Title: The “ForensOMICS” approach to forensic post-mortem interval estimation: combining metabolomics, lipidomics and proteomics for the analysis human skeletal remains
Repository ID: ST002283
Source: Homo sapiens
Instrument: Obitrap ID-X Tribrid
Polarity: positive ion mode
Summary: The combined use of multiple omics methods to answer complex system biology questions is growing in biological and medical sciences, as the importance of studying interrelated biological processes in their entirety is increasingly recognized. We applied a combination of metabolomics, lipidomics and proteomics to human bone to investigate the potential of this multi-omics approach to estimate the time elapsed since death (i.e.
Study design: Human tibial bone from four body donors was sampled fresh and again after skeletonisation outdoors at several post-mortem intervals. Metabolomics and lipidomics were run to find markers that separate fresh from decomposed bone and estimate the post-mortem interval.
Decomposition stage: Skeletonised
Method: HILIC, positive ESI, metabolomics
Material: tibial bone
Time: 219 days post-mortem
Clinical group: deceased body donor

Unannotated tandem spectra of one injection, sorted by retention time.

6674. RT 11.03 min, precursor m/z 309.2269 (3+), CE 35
173.460 [999]
543.218 [293]
886.147 [271]
283.157 [266]
398.430 [251]
393.294 [247]
155.633 [238]
398.190 [237]
373.568 [228]
154.782 [227]
259.445 [227]
303.958 [214]
220.156 [214]
185.962 [188]
133.756 [188]
111.980 [173]
132.148 [166]
107.615 [160]
126.715 [152]

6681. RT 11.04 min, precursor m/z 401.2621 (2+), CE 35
173.464 [999]
133.085 [398]
89.059 [306]
453.578 [299]
266.986 [296]
453.128 [290]
299.872 [260]
229.572 [256]
587.727 [249]
218.386 [237]
243.083 [219]
217.486 [218]
132.250 [190]
130.476 [190]
152.465 [189]
112.632 [171]
111.295 [167]
107.423 [157]
102.492 [154]
90.345 [146]
93.516 [141]
95.203 [141]
90.387 [137]
88.671 [131]
91.462 [115]
88.576 [114]

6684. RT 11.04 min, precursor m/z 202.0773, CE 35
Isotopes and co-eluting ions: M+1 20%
202.077 [999]
102.091 [45]
103.038 [31]
68.962 [30]

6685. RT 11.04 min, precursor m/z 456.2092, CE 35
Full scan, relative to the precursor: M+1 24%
286.139 [999]
456.210 [840]
70.065 [745]
189.086 [694]
143.081 [503]
86.060 [393]
171.076 [354]
176.080 [274]
124.047 [271]
163.152 [256]

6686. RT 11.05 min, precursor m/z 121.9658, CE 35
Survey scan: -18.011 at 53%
94.065 [999]
93.057 [838]
61.059 [665]
96.021 [614]

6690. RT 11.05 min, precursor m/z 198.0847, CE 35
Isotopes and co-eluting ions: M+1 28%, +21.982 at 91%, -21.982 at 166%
91.054 [999]
95.060 [560]
155.195 [383]
96.129 [350]
126.027 [323]
119.912 [302]
53.037 [296]
55.057 [268]

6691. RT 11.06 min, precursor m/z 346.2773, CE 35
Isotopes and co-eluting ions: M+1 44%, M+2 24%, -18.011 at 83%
93.036 [999]
304.230 [994]
75.026 [939]
117.072 [444]
132.904 [262]
243.881 [262]
248.001 [257]
89.952 [254]
155.906 [246]

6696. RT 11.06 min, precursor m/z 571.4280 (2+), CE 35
173.465 [999]
173.454 [372]
774.886 [279]
804.653 [252]
374.954 [248]
367.941 [218]
740.115 [214]
270.941 [206]
193.123 [192]
133.085 [190]
157.090 [174]
158.117 [169]
177.645 [164]
161.952 [163]
158.231 [160]
137.992 [154]
144.080 [153]
108.369 [137]
109.341 [136]

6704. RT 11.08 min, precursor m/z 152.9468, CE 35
67.043 [999]
71.905 [941]
115.049 [873]
70.924 [852]

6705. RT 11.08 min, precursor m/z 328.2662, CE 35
98.984 [999]
93.036 [384]
75.026 [333]
71.101 [160]
112.945 [143]
72.937 [140]
163.995 [140]
84.995 [139]

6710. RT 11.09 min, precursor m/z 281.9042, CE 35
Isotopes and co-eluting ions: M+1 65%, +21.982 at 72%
90.976 [999]
117.111 [455]
134.124 [424]

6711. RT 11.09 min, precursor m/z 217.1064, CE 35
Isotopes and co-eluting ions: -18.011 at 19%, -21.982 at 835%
217.104 [999]
80.948 [393]
155.069 [255]
111.044 [243]
83.049 [208]
93.888 [203]
131.013 [202]
121.162 [196]

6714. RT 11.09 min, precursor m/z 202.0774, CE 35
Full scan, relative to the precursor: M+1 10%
202.077 [999]
173.464 [97]
150.687 [37]
127.396 [34]
87.631 [33]
83.321 [32]
144.155 [31]
62.120 [30]
55.668 [28]

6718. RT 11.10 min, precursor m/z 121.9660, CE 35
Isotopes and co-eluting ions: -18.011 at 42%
100.768 [999]
50.827 [871]
69.497 [856]
79.304 [844]
62.929 [765]

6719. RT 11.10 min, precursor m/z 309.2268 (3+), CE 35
173.459 [999]
390.534 [221]
530.398 [201]
608.564 [199]
457.725 [198]
772.969 [197]
276.547 [187]
189.074 [172]
422.758 [166]
210.012 [162]
160.270 [148]
150.817 [145]
124.200 [137]
121.645 [131]
105.867 [121]
120.364 [121]
117.563 [118]
97.136 [106]
100.951 [100]
97.538 [97]
94.658 [84]

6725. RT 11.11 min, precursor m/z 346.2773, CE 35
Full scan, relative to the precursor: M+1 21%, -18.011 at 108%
93.036 [999]
304.230 [823]
75.026 [480]
117.073 [370]
286.219 [303]
94.941 [283]
339.675 [263]
303.750 [231]
185.112 [214]
331.219 [206]

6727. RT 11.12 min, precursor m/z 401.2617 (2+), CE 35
173.463 [999]
209.612 [332]
557.125 [324]
254.164 [318]
754.704 [313]
248.749 [308]
89.059 [302]
139.747 [301]
244.544 [288]
184.605 [280]
130.434 [269]
152.157 [261]
159.087 [243]
149.753 [233]
103.981 [226]
134.844 [218]
105.295 [212]
103.116 [199]
118.186 [199]
128.440 [197]
96.621 [194]
112.233 [187]
96.633 [180]
88.142 [150]
90.004 [144]

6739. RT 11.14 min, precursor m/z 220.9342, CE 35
71.047 [999]
58.065 [906]
149.897 [880]
164.120 [765]
61.088 [764]
124.142 [755]

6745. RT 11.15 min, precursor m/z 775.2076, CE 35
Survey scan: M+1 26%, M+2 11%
365.105 [999]
387.087 [158]
433.092 [40]

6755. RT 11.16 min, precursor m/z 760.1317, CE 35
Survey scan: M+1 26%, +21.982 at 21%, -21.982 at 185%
478.037 [999]
195.942 [512]
225.953 [160]
581.075 [140]
357.996 [138]
255.963 [132]
207.942 [120]
365.105 [95]
580.071 [93]
315.985 [85]
721.596 [69]
519.117 [65]
259.849 [64]
292.698 [53]
169.222 [52]
191.237 [52]
107.085 [51]
173.836 [47]

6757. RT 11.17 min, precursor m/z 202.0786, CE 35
202.077 [999]
173.463 [58]
72.864 [34]
111.599 [33]
102.090 [33]
84.828 [32]
58.590 [32]
90.958 [32]
85.457 [31]
121.242 [30]
106.762 [30]
87.606 [29]
56.569 [29]

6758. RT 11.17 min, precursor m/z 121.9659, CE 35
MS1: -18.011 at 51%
75.597 [999]
51.821 [950]
101.264 [929]
62.606 [912]
71.156 [897]
104.201 [886]
68.153 [851]
98.595 [845]
95.084 [828]
50.521 [807]
99.718 [799]
100.340 [791]

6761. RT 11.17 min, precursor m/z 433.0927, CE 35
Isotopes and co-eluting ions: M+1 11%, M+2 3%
365.105 [999]
387.087 [75]
203.052 [72]
104.992 [69]
89.059 [55]

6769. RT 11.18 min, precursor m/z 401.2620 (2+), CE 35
173.460 [999]
686.265 [339]
707.290 [297]
255.173 [288]
246.077 [263]
455.031 [254]
464.752 [252]
261.881 [236]
209.736 [236]
172.025 [229]
259.657 [229]
153.694 [201]
142.010 [197]
130.465 [194]
89.059 [190]
106.133 [170]
109.660 [166]
110.881 [158]
91.834 [157]
88.993 [156]
95.145 [151]
89.463 [116]

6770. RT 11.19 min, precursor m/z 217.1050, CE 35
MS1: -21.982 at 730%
217.105 [999]
116.154 [267]
129.900 [260]
73.048 [255]
175.163 [248]

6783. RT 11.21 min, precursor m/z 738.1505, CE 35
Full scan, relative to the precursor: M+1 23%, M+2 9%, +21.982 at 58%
456.056 [999]
275.992 [942]
294.003 [388]
396.035 [388]
277.000 [254]
233.982 [239]
438.045 [162]
173.961 [146]
618.108 [139]
197.960 [101]
203.971 [84]
215.971 [81]
185.960 [72]
378.023 [63]
257.981 [61]
337.020 [60]
209.961 [58]
198.967 [56]
318.026 [55]
444.488 [54]
244.770 [53]
324.013 [52]
169.967 [51]
439.052 [49]
170.132 [49]
174.969 [49]
154.956 [46]

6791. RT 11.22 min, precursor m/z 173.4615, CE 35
173.461 [999]
53.999 [67]
110.077 [67]
61.038 [65]
96.663 [64]
163.763 [64]
104.584 [62]
76.237 [57]
56.432 [55]

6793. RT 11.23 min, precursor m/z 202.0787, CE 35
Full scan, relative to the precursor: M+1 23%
202.077 [999]
140.036 [31]
73.052 [30]
71.027 [29]

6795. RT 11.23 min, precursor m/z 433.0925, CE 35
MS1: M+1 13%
365.105 [999]
387.087 [101]
203.052 [85]
104.992 [70]

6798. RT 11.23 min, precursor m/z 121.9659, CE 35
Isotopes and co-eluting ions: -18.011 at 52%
93.057 [999]
114.148 [666]
63.956 [562]
91.950 [544]

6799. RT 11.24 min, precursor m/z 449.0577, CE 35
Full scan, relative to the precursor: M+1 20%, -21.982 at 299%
166.962 [999]
449.057 [316]
167.165 [149]
120.046 [148]
349.993 [145]
171.886 [142]
122.103 [138]

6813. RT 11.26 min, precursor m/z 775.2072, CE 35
365.106 [999]
387.088 [137]
408.891 [84]
603.710 [82]
521.574 [81]
716.061 [79]
363.385 [74]
294.321 [74]
547.050 [73]
253.027 [73]
123.917 [47]
102.906 [45]
106.850 [43]

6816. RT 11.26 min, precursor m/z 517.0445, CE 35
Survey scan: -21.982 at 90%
471.039 [999]
356.079 [237]
231.281 [229]
121.914 [228]
227.775 [216]

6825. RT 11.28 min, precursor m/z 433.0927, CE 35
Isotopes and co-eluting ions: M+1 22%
365.106 [999]
104.992 [92]
345.069 [68]
319.287 [65]
105.061 [63]

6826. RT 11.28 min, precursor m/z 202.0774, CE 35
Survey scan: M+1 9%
202.077 [999]
101.115 [35]
102.091 [34]
127.911 [32]
166.997 [29]
61.904 [28]
182.831 [28]
134.070 [28]
56.976 [27]

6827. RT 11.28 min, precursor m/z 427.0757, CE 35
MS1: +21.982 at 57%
261.028 [999]
201.007 [756]
101.059 [612]
243.017 [594]
427.075 [583]
363.086 [579]
167.859 [565]
133.954 [518]
75.977 [517]
115.986 [503]
155.980 [488]
232.247 [482]

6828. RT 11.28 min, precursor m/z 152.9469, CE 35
128.187 [999]
126.055 [944]
52.486 [923]
124.526 [905]
101.430 [872]
70.280 [866]
91.763 [859]
67.596 [847]
72.513 [835]
55.423 [820]
105.307 [819]
105.464 [790]

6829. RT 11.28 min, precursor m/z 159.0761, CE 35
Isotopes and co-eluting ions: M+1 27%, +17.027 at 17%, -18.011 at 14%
159.076 [999]
113.070 [710]
83.060 [633]
72.044 [270]
84.044 [256]
70.065 [230]
133.934 [193]
71.983 [167]

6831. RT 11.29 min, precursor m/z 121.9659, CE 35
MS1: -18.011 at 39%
118.328 [999]
70.378 [885]
65.121 [866]
90.744 [865]
55.665 [864]
63.933 [847]
100.535 [813]
54.135 [810]

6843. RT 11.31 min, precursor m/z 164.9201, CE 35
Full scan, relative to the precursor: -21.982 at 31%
74.022 [999]
122.847 [953]
61.085 [778]
146.911 [710]
